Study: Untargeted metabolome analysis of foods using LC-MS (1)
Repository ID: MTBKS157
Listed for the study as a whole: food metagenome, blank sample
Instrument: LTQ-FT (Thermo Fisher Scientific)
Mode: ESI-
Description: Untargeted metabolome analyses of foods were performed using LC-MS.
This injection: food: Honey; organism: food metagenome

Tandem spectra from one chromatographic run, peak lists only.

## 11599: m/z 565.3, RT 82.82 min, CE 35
strong (>30%): 503.4 521.4
medium (5-30%): 493.4
weak (<5%): 477.5

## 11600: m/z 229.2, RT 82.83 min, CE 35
strong (>30%): 183.2 185.1 211.1
medium (5-30%): 76.8 93.1 167.3 168.9 187.2 213.1 229.1

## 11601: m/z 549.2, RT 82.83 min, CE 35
strong (>30%): 503.2
medium (5-30%): 304.3 415.5 453.1 503.8 513.7 530.9 548.9
weak (<5%): 463.2

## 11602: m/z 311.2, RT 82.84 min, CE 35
strong (>30%): 183.0 293.3
medium (5-30%): 184.1 197.1 198.1 239.2 247.3 249.3 267.3 311.3

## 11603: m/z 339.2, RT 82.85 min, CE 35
strong (>30%): 321.3
medium (5-30%): 183.1 183.9 293.2 295.3 323.4
weak (<5%): 275.4

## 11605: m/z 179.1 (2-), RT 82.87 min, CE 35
strong (>30%): 88.9 112.9 135.0 142.9 161.0
medium (5-30%): 86.8 118.6 119.2 131.0 150.9

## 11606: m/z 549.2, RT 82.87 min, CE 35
strong (>30%): 503.4
medium (5-30%): 417.0 502.7 531.3
weak (<5%): 321.4 443.3 487.5 488.5

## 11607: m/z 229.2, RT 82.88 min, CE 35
strong (>30%): 169.1 183.2 211.0
medium (5-30%): 97.0 157.0 167.2 181.5 185.1 209.0 213.0

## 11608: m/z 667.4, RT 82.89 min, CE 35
strong (>30%): 487.5
medium (5-30%): 325.3 621.0

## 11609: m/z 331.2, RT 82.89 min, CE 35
strong (>30%): 313.3

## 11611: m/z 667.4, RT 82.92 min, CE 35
strong (>30%): 487.5

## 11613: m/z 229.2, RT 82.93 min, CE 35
strong (>30%): 183.2 185.2 211.0
medium (5-30%): 169.2 201.4 208.9 213.1
weak (<5%): 144.8 212.5

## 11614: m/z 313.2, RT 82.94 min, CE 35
strong (>30%): 269.3 295.2
medium (5-30%): 184.9 197.2 199.1 249.3 251.2 253.3 267.3 297.2

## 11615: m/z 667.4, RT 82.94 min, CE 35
strong (>30%): 487.5 488.5
medium (5-30%): 325.4
weak (<5%): 632.2

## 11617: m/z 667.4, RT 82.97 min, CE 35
strong (>30%): 487.5
weak (<5%): 325.3

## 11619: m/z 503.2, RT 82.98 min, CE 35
strong (>30%): 161.0 221.0 323.2 341.2 442.8 457.1 485.3
medium (5-30%): 413.5 415.6 459.7

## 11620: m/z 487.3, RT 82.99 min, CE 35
strong (>30%): 425.4 469.5
medium (5-30%): 405.4 421.2 427.4 441.1 470.4

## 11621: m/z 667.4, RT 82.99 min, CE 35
strong (>30%): 487.6 488.5
medium (5-30%): 649.9

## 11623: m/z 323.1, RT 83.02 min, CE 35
strong (>30%): 161.0 233.1 305.2
medium (5-30%): 101.0 112.9 125.0 143.0 179.0 203.1 221.0

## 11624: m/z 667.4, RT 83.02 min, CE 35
strong (>30%): 487.4 488.5
medium (5-30%): 606.3
weak (<5%): 650.2

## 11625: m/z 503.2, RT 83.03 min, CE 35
strong (>30%): 161.1 323.2 341.3
medium (5-30%): 179.0 383.3 406.5 456.7 457.4 459.5 485.3

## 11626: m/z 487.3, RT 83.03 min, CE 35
strong (>30%): 469.4
medium (5-30%): 405.5 425.4 427.5 443.4

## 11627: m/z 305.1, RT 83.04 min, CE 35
strong (>30%): 125.0 143.0 261.2 286.4 287.2
medium (5-30%): 100.9 112.8 167.2 215.1 277.1

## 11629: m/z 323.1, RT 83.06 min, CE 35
strong (>30%): 160.9 233.0 305.1
medium (5-30%): 100.9 113.0 142.9 179.0 203.0 221.0 235.1

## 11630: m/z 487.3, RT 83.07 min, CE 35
strong (>30%): 425.5 469.4
medium (5-30%): 405.5 427.6 443.3
weak (<5%): 371.3 423.4 470.5

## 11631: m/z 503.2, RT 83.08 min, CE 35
strong (>30%): 178.9 323.3 341.3 457.0 459.3 484.4
medium (5-30%): 161.0 263.0 280.8 485.3

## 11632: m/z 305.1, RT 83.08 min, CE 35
strong (>30%): 113.0 143.0 161.0 215.0 275.2 287.3
medium (5-30%): 97.0 159.2 230.9 286.4

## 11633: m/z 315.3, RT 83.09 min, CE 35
strong (>30%): 297.3
medium (5-30%): 253.3 279.3 295.2
weak (<5%): 171.1

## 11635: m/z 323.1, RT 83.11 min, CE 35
strong (>30%): 160.9 233.0 305.2
medium (5-30%): 101.0 113.0 143.1 179.0 203.1 221.1 235.2

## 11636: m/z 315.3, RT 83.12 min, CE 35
strong (>30%): 297.3
medium (5-30%): 171.1 253.3 279.3 295.4

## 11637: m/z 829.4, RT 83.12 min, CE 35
strong (>30%): 325.4 341.1 487.5 546.9 581.6 783.6 811.0 811.7
medium (5-30%): 262.6 513.3

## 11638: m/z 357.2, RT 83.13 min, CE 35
strong (>30%): 339.3
medium (5-30%): 285.2 323.4 341.3

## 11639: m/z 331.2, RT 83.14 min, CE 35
strong (>30%): 313.3

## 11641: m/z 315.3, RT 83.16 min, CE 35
strong (>30%): 297.3
medium (5-30%): 171.2 253.3 279.4 295.4

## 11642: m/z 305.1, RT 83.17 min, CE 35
strong (>30%): 112.9 125.0 143.0 161.0 261.0 275.0 287.1
medium (5-30%): 197.1 214.8 286.2

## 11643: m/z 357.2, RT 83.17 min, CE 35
strong (>30%): 339.4
medium (5-30%): 285.1 323.3 341.3
weak (<5%): 311.2 313.4

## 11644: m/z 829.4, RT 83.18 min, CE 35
strong (>30%): 275.2 340.9 619.4 668.2 728.3 739.1 761.1 770.0 786.0
medium (5-30%): 790.0

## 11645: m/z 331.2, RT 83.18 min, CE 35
strong (>30%): 313.3

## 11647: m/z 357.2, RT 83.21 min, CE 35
strong (>30%): 339.3
medium (5-30%): 285.2 323.3 341.3

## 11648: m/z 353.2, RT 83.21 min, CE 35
strong (>30%): 291.3 309.2 335.3
medium (5-30%): 265.3 337.4
weak (<5%): 259.4 281.4

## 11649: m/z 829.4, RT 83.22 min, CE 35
strong (>30%): 325.3 487.4 655.4 707.3 760.4 761.2 811.7
medium (5-30%): 539.8 557.4 791.0

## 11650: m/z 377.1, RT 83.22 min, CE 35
strong (>30%): 160.9 179.0 263.0 341.1 358.4 359.3
medium (5-30%): 221.1 281.0 297.4 333.1

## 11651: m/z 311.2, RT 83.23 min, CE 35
strong (>30%): 183.0 267.3 293.3
medium (5-30%): 184.0 239.2 247.2 249.3 265.2 266.3 311.1

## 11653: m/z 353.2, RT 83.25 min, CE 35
strong (>30%): 291.2 309.2
medium (5-30%): 265.2 281.3 335.2

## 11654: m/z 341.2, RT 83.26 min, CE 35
strong (>30%): 279.3 297.3 323.3
medium (5-30%): 179.0 253.3 269.4 325.3
weak (<5%): 322.3

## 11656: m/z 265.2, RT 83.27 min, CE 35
strong (>30%): 247.3
medium (5-30%): 96.9 111.1 181.0 183.1 197.2 219.2 221.2 223.1 237.3

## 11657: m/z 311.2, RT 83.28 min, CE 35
strong (>30%): 183.0 267.2 293.2
medium (5-30%): 184.0 196.9 239.1 247.4 249.2 266.3 311.3

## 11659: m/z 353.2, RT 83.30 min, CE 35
strong (>30%): 291.2 309.3
medium (5-30%): 265.3 281.4 335.4

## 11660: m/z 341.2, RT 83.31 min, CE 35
strong (>30%): 279.2 297.2
medium (5-30%): 178.9 253.2 269.3 323.3

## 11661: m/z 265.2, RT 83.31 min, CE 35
strong (>30%): 247.3
medium (5-30%): 96.9 109.0 181.1 197.3 209.3 220.9 223.2 237.2 245.1

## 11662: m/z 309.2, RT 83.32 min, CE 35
strong (>30%): 265.2

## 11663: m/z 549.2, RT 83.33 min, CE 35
strong (>30%): 503.3
medium (5-30%): 388.3 426.3 450.2 469.6 480.4 481.3 505.1 513.2 531.6

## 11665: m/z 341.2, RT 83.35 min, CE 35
strong (>30%): 279.2 297.3
medium (5-30%): 179.0 253.2 269.3 323.3

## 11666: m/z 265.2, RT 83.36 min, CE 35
strong (>30%): 237.3 247.3
medium (5-30%): 96.9 181.0 197.3 221.4 223.3
weak (<5%): 229.4 245.2

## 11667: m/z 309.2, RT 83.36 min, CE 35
strong (>30%): 265.2

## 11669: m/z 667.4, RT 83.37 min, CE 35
strong (>30%): 487.5
medium (5-30%): 325.3
weak (<5%): 485.5 565.4

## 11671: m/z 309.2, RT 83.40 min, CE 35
strong (>30%): 265.2

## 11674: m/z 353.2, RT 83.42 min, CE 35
strong (>30%): 291.2 292.2 309.2 310.3
medium (5-30%): 265.4 266.3 281.3 335.3 336.2

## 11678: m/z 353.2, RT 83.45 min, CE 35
strong (>30%): 291.2 292.2 309.3 310.2
medium (5-30%): 265.3 266.3 281.3 335.2 336.2
weak (<5%): 282.3

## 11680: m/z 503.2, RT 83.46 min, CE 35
strong (>30%): 323.2
medium (5-30%): 161.1 221.0 263.1 341.2 413.2 456.7 459.3 465.4 484.2

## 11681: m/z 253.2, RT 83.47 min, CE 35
strong (>30%): 235.3
medium (5-30%): 101.0 131.2 163.0 183.2 197.1 209.2 225.2 236.7 237.4

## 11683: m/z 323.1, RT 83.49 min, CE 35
strong (>30%): 161.0 233.1 305.1
medium (5-30%): 101.0 112.9 119.0 142.9 179.0 203.1 221.0

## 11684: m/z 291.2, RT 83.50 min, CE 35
strong (>30%): 247.2
medium (5-30%): 124.0 124.9

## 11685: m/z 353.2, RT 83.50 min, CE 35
strong (>30%): 291.2 292.2 309.2
medium (5-30%): 265.2 266.2 281.2 310.3 335.3 336.3

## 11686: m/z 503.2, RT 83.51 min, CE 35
strong (>30%): 179.1 323.1 457.1
medium (5-30%): 161.0 341.2 440.8 443.0 459.0 484.5 485.7

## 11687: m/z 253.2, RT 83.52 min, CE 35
strong (>30%): 235.3
medium (5-30%): 151.0 161.0 209.2 211.3 217.7 225.1
weak (<5%): 146.9 149.0 155.3

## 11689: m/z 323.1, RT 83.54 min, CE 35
strong (>30%): 112.9 161.0 233.1 305.2
medium (5-30%): 100.9 143.0 179.0 203.1 221.1 279.2

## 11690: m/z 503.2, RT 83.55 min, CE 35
strong (>30%): 179.0 323.2 341.1 457.3
medium (5-30%): 161.0 263.3 321.2 413.3 459.3 485.1

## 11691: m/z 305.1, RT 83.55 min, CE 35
strong (>30%): 143.0 161.0 261.3 286.2 287.1
medium (5-30%): 112.9 125.0 127.0 215.1 275.0

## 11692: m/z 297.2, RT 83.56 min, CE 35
strong (>30%): 253.2
medium (5-30%): 183.1 279.3

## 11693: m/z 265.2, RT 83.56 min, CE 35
strong (>30%): 248.2
medium (5-30%): 175.8 198.3 221.0 223.2 224.3 230.2 243.9 246.1 249.2

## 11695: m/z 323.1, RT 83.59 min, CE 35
strong (>30%): 160.9 233.1 305.2
medium (5-30%): 100.9 112.9 142.9 179.0 203.0 221.0 235.2

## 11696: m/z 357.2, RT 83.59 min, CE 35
strong (>30%): 339.2
medium (5-30%): 313.4 323.3 341.3

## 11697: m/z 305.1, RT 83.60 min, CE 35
strong (>30%): 96.9 143.0 161.1 215.0 287.2
medium (5-30%): 113.0 179.0 261.4 275.2 286.2

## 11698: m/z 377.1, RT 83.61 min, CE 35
strong (>30%): 160.9 179.0 262.8 341.2 359.4
medium (5-30%): 257.3 285.2 333.3 348.6 358.4

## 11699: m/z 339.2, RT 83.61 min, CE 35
strong (>30%): 183.0 321.2
medium (5-30%): 183.9 197.1 294.9 323.4

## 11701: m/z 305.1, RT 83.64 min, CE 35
strong (>30%): 96.9 125.0 142.9 161.0 167.1 178.9 215.2 287.2
medium (5-30%): 100.8 159.1

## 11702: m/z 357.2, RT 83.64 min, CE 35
strong (>30%): 339.2
medium (5-30%): 323.4 341.3

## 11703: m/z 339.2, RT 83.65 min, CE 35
strong (>30%): 183.0 321.2
medium (5-30%): 323.3
weak (<5%): 184.0 293.1

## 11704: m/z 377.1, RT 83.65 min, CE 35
strong (>30%): 161.0 178.8 341.1 358.8
medium (5-30%): 221.1 250.9 262.9 331.2 347.1 360.0

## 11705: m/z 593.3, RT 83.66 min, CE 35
strong (>30%): 241.0 277.2 315.2 549.3 575.4 584.8
medium (5-30%): 413.2 444.0 445.2 503.1

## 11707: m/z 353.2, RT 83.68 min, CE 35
strong (>30%): 291.3 309.2
medium (5-30%): 265.3 281.4 335.3

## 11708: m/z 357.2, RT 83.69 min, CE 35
strong (>30%): 339.2
medium (5-30%): 323.3 341.4
weak (<5%): 313.3

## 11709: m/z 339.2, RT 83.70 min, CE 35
strong (>30%): 183.1 321.3
medium (5-30%): 323.4
weak (<5%): 183.9 293.2

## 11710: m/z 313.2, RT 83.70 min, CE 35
strong (>30%): 251.2 269.3 295.3
medium (5-30%): 185.1 186.1 197.1 199.2 253.2 267.3 313.3

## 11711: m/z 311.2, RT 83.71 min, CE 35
strong (>30%): 183.0 267.3 293.2
medium (5-30%): 184.0 197.1 198.1 243.2 249.3 266.2 311.2

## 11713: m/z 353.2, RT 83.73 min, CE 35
strong (>30%): 291.2 309.2
medium (5-30%): 265.4 335.3
weak (<5%): 281.4

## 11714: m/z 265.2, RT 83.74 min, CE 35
strong (>30%): 237.1 247.3
medium (5-30%): 78.7 82.9 96.9 141.0 183.1 219.1 221.1 223.3

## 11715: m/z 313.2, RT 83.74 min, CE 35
strong (>30%): 251.3 295.3
medium (5-30%): 183.1 184.9 197.2 199.1 253.3 267.4 269.2 294.6

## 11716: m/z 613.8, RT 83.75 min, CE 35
strong (>30%): 568.2 577.4 595.7 596.4
medium (5-30%): 311.3 375.4 451.5 463.4 525.0 576.7

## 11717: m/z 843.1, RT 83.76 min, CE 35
strong (>30%): 325.3 430.6 657.5 744.8 766.1 794.8 821.8 824.9 826.0
medium (5-30%): 806.3

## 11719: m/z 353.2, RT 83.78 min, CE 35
strong (>30%): 291.3 309.2
medium (5-30%): 265.3 281.3 335.3
weak (<5%): 337.4

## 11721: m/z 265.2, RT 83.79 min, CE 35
strong (>30%): 237.1 247.2
medium (5-30%): 97.0 103.1 197.4 209.0 219.1 221.1 223.3 245.2

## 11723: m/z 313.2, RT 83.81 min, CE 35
strong (>30%): 251.4 269.2 295.4
medium (5-30%): 185.0 197.3 211.1 241.4 253.2 267.3 297.4

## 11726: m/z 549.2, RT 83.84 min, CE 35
strong (>30%): 503.3
medium (5-30%): 167.3 459.2 477.4 505.1 531.1 533.2
weak (<5%): 375.0 387.3

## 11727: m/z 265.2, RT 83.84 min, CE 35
strong (>30%): 247.2
medium (5-30%): 181.2 193.2 195.3 197.4 203.0 219.0 221.2 223.2 237.3

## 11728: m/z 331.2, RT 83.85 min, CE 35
strong (>30%): 313.2
medium (5-30%): 285.1 295.3

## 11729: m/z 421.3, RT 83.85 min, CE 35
strong (>30%): 357.3 375.1 403.3
medium (5-30%): 241.2 325.1 339.3 361.0 363.5 386.2 388.4

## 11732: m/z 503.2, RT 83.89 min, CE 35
strong (>30%): 161.1 178.9 221.1 323.2 421.1 442.7 457.2 458.5 485.2
medium (5-30%): 463.5

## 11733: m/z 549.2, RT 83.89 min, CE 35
strong (>30%): 503.3
medium (5-30%): 379.0 387.4 433.2 459.1 473.1 504.0 505.3 506.2 531.0

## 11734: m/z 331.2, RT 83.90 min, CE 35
strong (>30%): 313.3
medium (5-30%): 239.4 251.3 253.3 284.0 285.3 287.2 295.2
weak (<5%): 234.9

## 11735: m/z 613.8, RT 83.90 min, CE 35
strong (>30%): 449.2 452.3 567.1 578.5 595.2 596.3
medium (5-30%): 421.4 527.4 530.0 568.1

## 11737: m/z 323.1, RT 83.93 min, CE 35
strong (>30%): 161.0 233.0 305.1
medium (5-30%): 100.9 112.9 119.0 143.0 178.9 203.1 221.0

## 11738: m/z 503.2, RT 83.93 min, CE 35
strong (>30%): 143.0 161.0 178.9 221.1 323.2 341.1 413.1 448.6 459.2 485.0

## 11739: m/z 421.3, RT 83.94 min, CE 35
strong (>30%): 325.4 357.2 403.3
medium (5-30%): 135.3 271.3 321.6 339.3 341.3 375.1 385.4

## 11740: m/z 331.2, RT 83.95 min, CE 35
strong (>30%): 313.3
medium (5-30%): 251.1 253.3 285.1 286.9
weak (<5%): 217.0

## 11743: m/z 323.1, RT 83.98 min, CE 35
strong (>30%): 112.9 143.0 161.0 233.1 305.1
medium (5-30%): 100.8 179.1 203.0 221.0 235.0

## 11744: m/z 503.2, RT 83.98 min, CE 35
strong (>30%): 179.0 221.1 323.1 485.2
medium (5-30%): 161.1 281.0 341.1 413.4 459.6 484.5

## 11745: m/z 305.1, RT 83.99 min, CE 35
strong (>30%): 101.0 142.9 161.0 215.1 261.2 287.1
medium (5-30%): 127.0 271.2 277.1 285.6

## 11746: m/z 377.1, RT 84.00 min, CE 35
strong (>30%): 161.0 178.9 263.0 341.0 359.2
medium (5-30%): 113.0 345.4 349.3 357.3 358.5

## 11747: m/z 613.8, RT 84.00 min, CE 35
strong (>30%): 331.2 349.4 359.6 373.3 461.5 521.6 566.1 567.2 595.2 596.2

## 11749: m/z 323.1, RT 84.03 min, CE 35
strong (>30%): 113.0 143.0 161.0 233.0 305.2
medium (5-30%): 100.9 179.0 203.1 221.1 235.1

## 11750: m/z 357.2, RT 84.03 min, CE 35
strong (>30%): 339.3
medium (5-30%): 271.2 323.4 341.3

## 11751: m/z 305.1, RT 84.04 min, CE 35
strong (>30%): 127.1 143.0 161.1 269.2 286.3 287.1
medium (5-30%): 113.0 185.2 259.1 261.2

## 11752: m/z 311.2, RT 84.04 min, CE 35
strong (>30%): 183.0 293.2
medium (5-30%): 183.9 197.0 212.1 248.4 249.4 267.2 283.1 311.3

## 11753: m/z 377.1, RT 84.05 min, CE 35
strong (>30%): 161.1 179.1 341.0 359.2
medium (5-30%): 229.2 262.9 279.6 285.2 287.3 358.3

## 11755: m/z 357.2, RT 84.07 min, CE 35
strong (>30%): 339.3
medium (5-30%): 323.4 341.4
weak (<5%): 285.0

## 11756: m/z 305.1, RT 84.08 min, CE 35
strong (>30%): 143.0 214.9 286.9
medium (5-30%): 96.8 113.0 125.0 126.9 196.9 261.1 285.2
